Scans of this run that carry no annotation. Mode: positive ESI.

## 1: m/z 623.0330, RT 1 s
204.9751=4
289.9424=6
290.9279=4
291.9392=4
331.9544=14
351.9627=8
353.9549=4
373.9659=5
393.9702=24
395.9631=5
413.9773=14
415.9708=15
455.9852=18
457.9824=8
475.9950=23
477.9865=38
478.9920=4
540.0059=100
541.0106=12
558.0215=30
559.0178=4
623.0319=89

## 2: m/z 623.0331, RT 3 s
289.9424=8
290.9305=4
291.9397=5
329.9581=5
331.9522=9
333.9495=5
351.9592=9
353.9543=5
373.9683=6
393.9684=20
395.9652=5
413.9767=19
415.9741=15
455.9843=18
457.9861=6
475.9926=20
477.9890=40
478.9857=5
540.0058=97
541.0101=13
558.0199=31
623.0322=100

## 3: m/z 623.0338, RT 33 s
204.9742=5
274.9377=5
287.9507=7
289.9427=8
291.9392=8
331.9538=12
333.9508=5
351.9586=8
373.9617=6
393.9726=21
413.9758=19
415.9747=15
455.9916=21
457.9826=8
475.9934=23
477.9889=41
539.9117=6
540.0065=100
541.0109=12
558.0187=37
559.0289=5
623.0312=81

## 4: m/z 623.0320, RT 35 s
287.9484=6
289.9419=8
311.9458=6
331.9538=16
333.9442=5
349.9588=5
351.9617=12
352.9491=5
353.9555=8
371.9677=5
393.9714=24
395.9756=5
413.9749=20
415.9730=15
455.9875=21
457.9829=7
475.9951=30
477.9905=36
540.0077=100
541.0090=15
558.0145=38
623.0326=93

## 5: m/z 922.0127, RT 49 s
150.1321=4
221.0145=5
258.1072=5
260.1904=4
280.0840=9
297.1068=4
326.0093=4
540.0037=4
585.6093=4
789.9908=4
922.0154=100

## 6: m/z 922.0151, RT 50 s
168.0596=3
244.1190=3
280.0909=5
296.9117=3
354.1766=4
388.1458=3
401.1630=3
415.1236=3
583.9922=3
789.9855=5
922.0137=100

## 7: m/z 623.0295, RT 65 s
125.9917=5
289.9422=9
311.9473=5
331.9526=13
333.9465=5
351.9583=13
353.9540=5
373.9665=5
391.9752=5
393.9703=24
395.9683=7
413.9739=13
415.9724=13
455.9881=19
457.9810=6
475.9910=23
477.9893=42
478.9902=5
540.0045=100
541.0121=14
558.0182=34
623.0297=84

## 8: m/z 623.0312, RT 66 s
287.9528=5
289.9415=9
290.9297=5
291.9392=6
331.9536=13
349.9650=5
351.9618=10
353.9570=7
373.9617=5
393.9693=27
395.9653=5
413.9746=14
415.9684=12
455.9880=22
457.9854=7
475.9938=26
477.9865=45
478.9868=5
540.0065=100
541.0082=13
558.0165=35
623.0319=99

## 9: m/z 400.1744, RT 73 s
104.0857=7
104.1050=13
112.0497=5
120.0758=7
136.0774=5
153.0640=6
155.0471=5
168.1173=5
170.0418=5
184.0746=100
185.0788=6
186.0739=7
188.0883=5
197.1339=4
200.1022=8
205.0542=5
217.1044=17
228.0686=5
244.0985=5
253.8583=5
284.0411=5
315.1334=9

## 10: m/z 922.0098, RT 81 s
104.1086=3
240.1644=3
301.1152=3
344.1357=3
476.1142=3
592.1358=3
699.2643=3
790.0267=3
922.0106=100

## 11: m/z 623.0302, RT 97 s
125.9916=5
269.9388=4
289.9414=6
290.9235=4
291.9384=5
329.9552=5
331.9487=11
351.9594=9
353.9561=5
393.9719=26
413.9770=18
415.9714=12
455.9872=20
457.9887=6
475.9922=19
477.9903=40
478.9819=5
540.0055=100
541.0071=13
558.0150=29
559.0184=4
623.0319=93

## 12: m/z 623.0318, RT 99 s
287.9460=6
289.9416=9
329.9557=5
331.9520=11
351.9582=11
352.9438=4
353.9566=4
373.9568=6
393.9685=28
395.9675=6
413.9760=17
415.9717=16
455.9848=21
457.9794=7
475.9932=25
477.9895=47
478.9890=7
540.0071=100
541.0066=12
558.0178=34
559.0192=5
623.0322=96

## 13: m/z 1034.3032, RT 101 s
189.0180=5
301.1429=13
369.9057=5
376.0609=6
413.1611=9
413.2614=100
414.2549=27
643.9218=7
644.0134=6
675.5556=6

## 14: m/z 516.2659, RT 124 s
139.0334=7
141.1009=9
159.0818=7
169.0955=9
184.0677=7
187.0926=10
199.1048=8
201.0918=7
201.1256=100
211.1029=8
215.0982=7
217.1191=84
218.1164=11
219.1350=6
229.1199=28
230.1253=6
231.1363=7
300.1240=8
300.1569=9
301.1417=8
391.4390=7
415.1070=6

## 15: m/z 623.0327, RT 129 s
287.9454=5
289.9478=6
290.9279=6
311.9486=5
329.9562=5
331.9520=16
351.9612=12
353.9590=6
373.9663=5
393.9699=26
413.9772=20
415.9719=17
455.9860=19
457.9801=8
475.9937=27
477.9888=44
478.9815=6
540.0062=100
541.0115=14
558.0164=32
559.0126=6
623.0307=98

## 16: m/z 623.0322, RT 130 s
125.9916=4
287.9547=5
289.9435=8
291.9345=6
329.9635=5
331.9546=15
351.9590=8
373.9648=5
391.9775=4
393.9687=23
395.9651=6
413.9767=17
415.9728=15
455.9875=21
457.9800=6
475.9937=18
477.9883=38
540.0062=100
541.0099=13
558.0173=29
559.0217=5
623.0313=82

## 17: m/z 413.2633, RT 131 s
95.0663=10
129.1049=7
130.0835=7
162.0391=14
184.0716=100
189.0158=10
205.0640=7
213.1172=7
229.1623=10
231.1284=11
291.1407=10
301.1263=21
302.1421=11
319.1471=7
320.1695=15
337.1678=16
338.1808=13
339.1641=12
367.2050=7
368.2143=10
411.1650=12
411.2016=14

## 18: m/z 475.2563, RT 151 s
136.0713=23
155.0828=9
155.1050=8
166.0877=100
167.0895=8
171.1158=8
171.1527=10
187.1076=10
197.1217=8
199.0691=9
199.1525=8
201.1210=11
214.1126=13
215.1416=10
217.0794=8
229.1544=84
230.0808=16
230.1500=12
231.0957=10
239.1448=13
247.1092=8
411.2502=9

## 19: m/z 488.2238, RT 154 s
104.1096=29
120.0789=11
184.0335=10
184.0728=100
185.0686=8
185.0965=9
187.1098=9
197.1341=11
209.0804=7
215.1338=9
217.1332=18
229.1166=9
230.1443=10
245.1194=9
248.1468=8
258.1072=12
263.0626=12
280.0935=11
301.0798=7
427.1104=8
427.1603=17
488.2286=27

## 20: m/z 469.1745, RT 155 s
98.0586=40
104.1066=13
120.0757=19
129.1014=13
131.0549=11
143.0838=23
148.0423=11
162.0583=22
166.0873=16
175.0615=12
175.0851=22
184.0723=37
185.0975=12
190.0530=100
195.0686=19
200.0691=81
212.0978=13
217.0933=17
221.0941=52
241.0765=16
246.0785=71
263.1054=26

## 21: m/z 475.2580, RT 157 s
129.1027=8
136.0749=9
155.1078=11
155.1236=16
166.0875=100
167.0867=17
172.1576=10
173.1265=16
181.0982=14
183.1111=18
184.0737=13
187.1059=11
199.0717=9
201.1251=18
215.1374=15
217.0833=12
220.0867=10
228.1468=9
229.1544=87
230.0867=11
243.1418=9
247.1152=12

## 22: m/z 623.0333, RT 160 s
269.9371=4
287.9472=5
289.9464=9
291.9454=5
329.9595=5
331.9521=17
351.9600=10
352.9450=5
353.9504=5
371.9740=4
393.9713=22
413.9754=15
415.9716=15
455.9887=21
457.9781=6
475.9962=24
477.9910=36
540.0058=82
541.0080=12
558.0178=40
559.0228=5
623.0312=100

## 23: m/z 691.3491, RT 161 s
184.0716=7
185.1305=5
187.1077=7
190.0565=7
201.1230=6
203.0885=6
215.1401=5
217.0828=5
227.0977=10
241.0788=5
244.1212=5
264.1215=5
301.0724=100
301.1422=8
302.0681=9
303.0608=6
365.1654=6
374.1572=5
387.1760=5
399.2117=7
413.2670=37
414.2692=12

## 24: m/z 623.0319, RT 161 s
287.9471=6
289.9479=6
290.9292=7
291.9389=5
329.9538=5
331.9567=15
351.9608=10
353.9568=5
373.9663=6
393.9721=26
413.9768=20
415.9713=15
455.9851=22
457.9854=8
475.9929=27
477.9913=43
478.9920=5
540.0066=100
541.0109=11
558.0156=29
559.0097=7
623.0341=89

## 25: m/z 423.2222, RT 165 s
104.1019=8
120.0819=18
129.1018=6
136.0745=100
137.0787=11
143.0858=6
146.0643=6
181.0942=25
184.0714=6
195.1541=9
196.0954=6
197.1310=8
202.0867=9
217.0984=12
229.1407=6
241.1495=12
242.1479=21
243.1249=15
264.1159=7
276.1349=8
288.1329=7
294.1398=9

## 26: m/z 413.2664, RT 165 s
104.1103=26
109.1007=10
114.0936=7
120.0840=13
125.0009=17
129.0926=7
133.0667=8
155.1174=8
169.1327=25
184.0753=100
187.1034=13
189.0145=11
197.0999=8
197.1278=10
199.1895=7
209.0547=7
215.1406=8
229.0804=7
241.0904=8
286.0448=7
301.1398=12
323.1308=7

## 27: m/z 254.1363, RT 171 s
104.1084=12
114.0670=15
124.9950=24
126.0667=12
137.0916=16
138.0652=17
139.0751=14
140.0446=14
140.0807=14
166.1224=13
180.1167=16
184.0374=12
184.0717=67
194.1213=15
208.1357=14
219.1043=11
222.1652=21
236.1421=63
237.1395=11
245.0730=12
250.1517=100
254.1396=17

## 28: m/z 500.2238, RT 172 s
104.1058=21
112.0530=4
125.0025=5
129.1025=5
144.0972=4
155.0814=4
178.0604=8
181.0979=4
184.0136=4
184.0736=100
185.0779=10
185.1697=4
186.0730=8
187.1118=7
188.0971=4
189.0877=4
201.0878=4
230.1163=5
259.1074=5
269.1337=4
437.2323=5
480.2398=5

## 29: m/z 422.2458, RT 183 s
120.0795=50
136.0743=82
141.1054=14
180.1058=15
181.0991=17
183.1124=15
184.0739=36
189.0869=19
195.1518=33
201.1098=14
225.1248=26
228.1236=31
241.1519=100
242.1567=24
243.1688=24
252.1570=18
260.1975=19
290.1588=37
321.1814=18
338.2039=72
368.2179=27
422.2417=15

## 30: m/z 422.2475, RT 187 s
110.0688=15
120.0792=15
129.1019=19
136.0747=100
166.0925=15
181.0965=32
184.0754=26
195.1517=19
197.1335=24
202.0884=16
209.1339=17
211.1248=14
213.0873=13
225.1257=27
227.1358=13
241.1543=55
242.1540=28
243.1518=16
244.1606=15
292.1350=17
338.1791=28
338.2051=47

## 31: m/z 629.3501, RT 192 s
141.1009=12
171.1095=30
183.1501=9
184.0744=33
199.1064=43
200.1098=9
201.1218=100
211.1442=14
215.1365=22
229.1159=49
230.1194=18
233.1490=35
241.1021=12
243.1403=16
280.1416=18
300.1529=12
312.1912=15
330.2020=66
331.2093=18
401.2493=9
413.2603=24
414.2607=9

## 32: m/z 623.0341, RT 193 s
229.1179=7
287.9481=5
289.9415=5
290.9254=4
291.9387=4
311.9477=4
331.9531=12
349.9554=4
351.9559=8
393.9692=24
413.9765=17
415.9743=17
455.9878=19
457.9833=5
475.9953=22
477.9883=40
478.9854=4
540.0066=100
541.0084=14
558.0120=30
559.0165=5
623.0315=93

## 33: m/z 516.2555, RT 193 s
104.1069=24
110.0720=14
120.0816=14
129.1013=15
136.0762=15
157.0980=14
169.0983=8
173.1259=15
184.0728=100
185.0915=15
185.1343=9
186.0804=9
199.1063=11
201.1246=8
203.1055=9
215.1402=17
233.1285=12
258.0988=9
270.1495=12
302.1663=13
330.2058=9
516.2546=9

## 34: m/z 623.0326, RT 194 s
269.9382=4
289.9430=8
331.9518=11
333.9489=5
351.9589=8
353.9575=5
373.9666=4
393.9673=20
395.9705=4
413.9772=14
415.9726=12
416.9612=4
455.9835=16
457.9839=7
475.9963=18
477.9901=38
478.9890=4
540.0034=94
541.0045=10
558.0167=28
559.0258=4
623.0320=100

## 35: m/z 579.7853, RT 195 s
104.1059=12
120.0773=9
129.1019=12
136.0708=10
173.1283=9
183.1103=11
184.0737=100
185.1287=9
187.0775=9
187.0984=11
189.1283=10
201.1268=18
214.1173=16
215.1345=10
231.0944=13
258.1062=8
279.1355=11
283.1430=8
315.1240=9
343.1626=9
557.2568=8
577.2975=8

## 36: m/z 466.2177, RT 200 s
104.1059=21
125.0007=7
184.0728=100
185.0753=7
227.1291=5
258.1149=4
466.2196=11

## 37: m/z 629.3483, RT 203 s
104.1084=13
110.0732=16
120.0831=9
141.1038=10
169.0977=14
171.1126=40
181.0944=15
184.0735=49
199.1061=80
200.1145=10
201.1240=88
202.1290=15
215.1345=16
229.1189=44
233.1490=43
244.1254=9
300.1585=13
312.1950=13
330.2009=100
331.2032=19
396.2049=11
401.2359=11

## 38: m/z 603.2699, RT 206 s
184.0730=5
227.0593=8
230.0754=3
245.0681=26
263.0790=100
264.0830=9
281.0879=7
286.0943=4
301.1390=4
413.2654=24
414.2674=6
415.1615=78
416.1668=18
417.1651=4
433.1719=4

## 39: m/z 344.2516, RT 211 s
99.0451=10
110.0696=12
120.0754=15
129.1053=35
147.1071=9
157.0966=12
175.1200=10
179.0906=9
183.1477=15
184.0733=30
185.1665=38
186.1637=10
187.1417=8
199.1820=100
200.1821=16
211.1476=8
213.1570=12
227.1730=23
231.1353=12
231.1696=38
245.1824=11
314.2067=11

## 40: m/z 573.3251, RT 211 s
120.0817=31
129.1038=29
143.1172=95
166.0855=100
171.1130=83
172.0705=28
184.0708=52
185.1682=20
189.1205=40
215.1020=23
215.1387=71
223.1091=34
230.0791=31
240.1374=30
247.1105=71
270.1624=22
285.1449=22
286.1430=38
304.1533=33
339.2039=27
360.2003=22
403.2182=24

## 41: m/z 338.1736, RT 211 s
110.0512=4
110.0722=6
113.0790=3
115.0853=3
120.0807=15
129.1022=8
130.0593=3
136.0743=6
143.1151=4
148.0592=3
172.1085=3
175.1151=3
176.0751=4
184.0720=8
197.1033=15
198.0998=3
206.0585=4
206.1279=100
207.1328=12
214.1318=10
232.1636=5
320.1787=3

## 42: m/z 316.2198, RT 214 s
99.0826=6
110.0722=17
120.0821=6
166.1220=13
184.0752=13
184.1340=32
192.1362=16
202.1469=7
210.1484=17
211.1468=6
223.1474=16
237.1497=6
239.1704=7
241.1542=30
242.1557=7
248.1694=13
254.1713=22
266.1852=15
284.1979=100
285.1938=15
314.1968=15
316.2187=51

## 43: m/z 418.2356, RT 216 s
110.0715=17
120.0798=46
123.0424=27
129.0993=65
136.0767=91
144.1042=18
147.0400=20
165.0545=56
182.0802=100
184.0701=62
185.1289=20
197.0971=51
201.1258=43
209.1348=25
214.1310=38
263.1385=18
285.1998=22
295.1627=18
296.1700=25
312.2110=19
414.2439=61
415.2429=22

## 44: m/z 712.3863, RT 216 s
129.1015=41
183.1480=48
184.0710=43
197.1290=16
222.1240=18
229.1063=17
229.1524=59
230.1570=20
240.1331=86
276.1408=24
286.1741=18
311.1966=25
321.1869=19
339.2028=100
340.2036=39
343.1483=17
366.1953=18
450.2320=19
529.2761=16
543.2856=18
549.3371=20
712.3804=46

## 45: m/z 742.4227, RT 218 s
104.1086=26
129.1014=31
183.1119=17
184.0705=18
205.1188=28
213.0907=15
215.1452=22
228.1724=15
229.1153=69
237.0926=16
243.1335=19
272.1298=25
298.1469=16
358.1918=100
359.1872=16
359.2136=17
385.2053=21
473.1638=18
473.2230=58
516.2559=16
639.3762=17
740.3464=16

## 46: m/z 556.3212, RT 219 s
104.1043=37
120.0821=43
129.1021=53
143.1155=30
147.1121=28
157.0967=44
184.0733=100
201.1236=37
213.0884=70
215.1420=70
228.1342=52
229.1198=31
245.0829=21
258.1413=38
270.1864=23
328.1891=23
342.1231=79
343.1300=24
388.2548=29
427.2130=25
455.2131=68
501.3380=22

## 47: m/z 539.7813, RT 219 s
110.0711=34
120.0821=23
129.1013=46
132.1023=22
181.1049=19
184.0721=81
185.1617=23
192.0739=22
201.1241=27
203.1357=34
209.1024=100
212.1060=69
215.1409=20
223.1610=20
238.1176=31
261.1429=26
263.1429=37
279.1451=22
283.1418=30
297.1230=25
322.1913=35
351.2020=23

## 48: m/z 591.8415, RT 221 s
104.1059=22
129.1029=14
143.1161=45
171.1125=52
184.0733=47
213.0860=20
215.1384=30
228.1334=100
233.1280=17
261.1245=15
267.1231=26
275.1679=13
313.2157=31
342.1276=32
374.2166=15
375.1964=17
407.2465=14
455.2124=39
457.2442=28
531.2349=58
532.2316=25
590.2911=25

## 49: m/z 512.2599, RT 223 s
104.1068=10
110.0686=4
124.9991=4
126.0237=7
129.1017=8
136.0756=5
168.0796=5
173.0956=6
183.1189=4
184.0729=100
185.1249=4
201.1235=4
215.1399=8
221.1238=8
227.1001=4
267.1205=33
268.1268=5
316.1720=8
333.2113=4
334.1835=4
494.2610=5
512.2645=13

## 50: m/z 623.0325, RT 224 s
110.0706=7
184.0713=9
212.1002=5
229.1147=5
289.9400=7
290.9283=4
331.9536=12
351.9535=7
391.9746=4
393.9679=20
395.9610=5
413.9707=15
415.9705=15
455.9832=18
457.9803=5
475.9915=20
477.9890=34
478.9915=5
540.0076=92
541.0088=12
558.0153=32
623.0312=100

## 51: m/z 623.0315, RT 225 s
125.9902=4
184.0728=8
289.9406=7
290.9335=4
292.9217=4
331.9556=8
351.9637=11
373.9618=4
393.9689=19
395.9695=4
413.9760=14
415.9720=13
455.9840=18
457.9884=6
475.9883=21
477.9890=41
478.9853=5
540.0045=100
541.0139=10
558.0182=41
559.0192=4
623.0311=100

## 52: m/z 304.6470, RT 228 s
97.0740=8
104.1095=11
105.0359=7
110.0694=10
125.0017=10
129.1057=7
144.0951=7
181.0223=16
184.0720=100
185.0759=7
216.9836=24
217.0726=8
223.1241=7
224.1055=7
240.0463=7
240.0989=57
247.0819=27
261.1032=8
269.1106=19
272.9938=7
286.1814=8
287.1131=22

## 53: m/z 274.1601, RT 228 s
98.9791=3
104.1067=32
122.0595=3
123.0694=4
124.9989=22
136.0744=9
178.1202=3
179.1296=12
184.0723=100
185.0744=5
192.1392=5
220.1677=15
221.1713=5
262.2155=19
263.2202=8

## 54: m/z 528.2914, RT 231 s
126.0213=11
159.1158=8
169.1000=11
184.0738=16
208.0627=22
211.1474=16
229.1417=15
241.1244=8
243.1378=10
269.1720=16
277.2145=8
305.2229=13
323.2320=12
333.2209=40
334.2230=8
335.2387=8
351.2294=100
352.2325=21
369.2432=28
458.2343=13
476.2437=20
494.2556=8

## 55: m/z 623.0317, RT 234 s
184.0736=4
269.9372=4
287.9471=4
289.9420=6
290.9280=4
329.9579=4
331.9545=11
351.9577=8
353.9540=5
393.9680=19
413.9769=13
415.9734=14
455.9860=19
457.9828=6
475.9941=23
477.9887=37
478.9885=5
540.0059=98
541.0084=11
558.0168=35
559.0239=4
623.0325=100

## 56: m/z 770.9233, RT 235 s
335.2373=9
337.2510=16
338.2545=4
353.2426=3
460.2506=13
461.2542=4
462.2655=100
463.2677=29
464.2671=7
478.2605=28
479.2648=8
480.2752=44
481.2775=11
482.2786=3
496.2718=28
497.2715=7
498.2844=28
499.2918=8
514.2823=20
515.2836=6
516.2946=11
517.3009=3

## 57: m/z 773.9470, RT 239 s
337.2509=15
338.2539=4
462.2657=100
463.2690=29
464.2666=9
480.2757=42
481.2795=13
482.2783=4
498.2861=28
499.2905=8
516.2980=11
517.3011=3

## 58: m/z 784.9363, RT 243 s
208.0605=3
319.2417=3
337.2492=13
338.2518=5
395.2560=3
413.2656=7
462.2659=87
463.2689=27
464.2670=10
480.2776=37
481.2791=6
482.2823=4
498.2865=20
499.2880=6
502.2626=9
516.3005=6
520.2684=21
521.2718=7
538.2806=100
539.2845=29
540.2814=8

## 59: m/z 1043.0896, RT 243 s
337.2502=6
462.2646=75
463.2704=22
464.2661=8
480.2769=71
481.2798=19
482.2763=7
498.2874=83
499.2896=25
500.2890=10
516.2961=54
517.3013=16
518.2971=7
520.2684=6
533.3199=7
538.2797=100
539.2823=29
540.2819=9
1031.5948=60
1032.5999=40
1033.5990=19
1034.6106=8

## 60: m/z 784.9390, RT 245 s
184.0744=6
319.2368=4
337.2515=15
338.2548=4
395.2559=6
413.2688=7
462.2654=83
463.2710=24
464.2675=8
480.2778=34
481.2772=9
482.2773=4
484.2519=4
498.2890=20
499.2905=8
502.2623=9
516.2919=7
520.2705=22
521.2761=7
538.2803=100
539.2850=28
540.2810=11

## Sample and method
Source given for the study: animalia
Acquired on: maXis
Preparation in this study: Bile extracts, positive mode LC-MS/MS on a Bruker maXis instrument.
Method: positive mode LC-MS/MS, maXis
Material: bile
Data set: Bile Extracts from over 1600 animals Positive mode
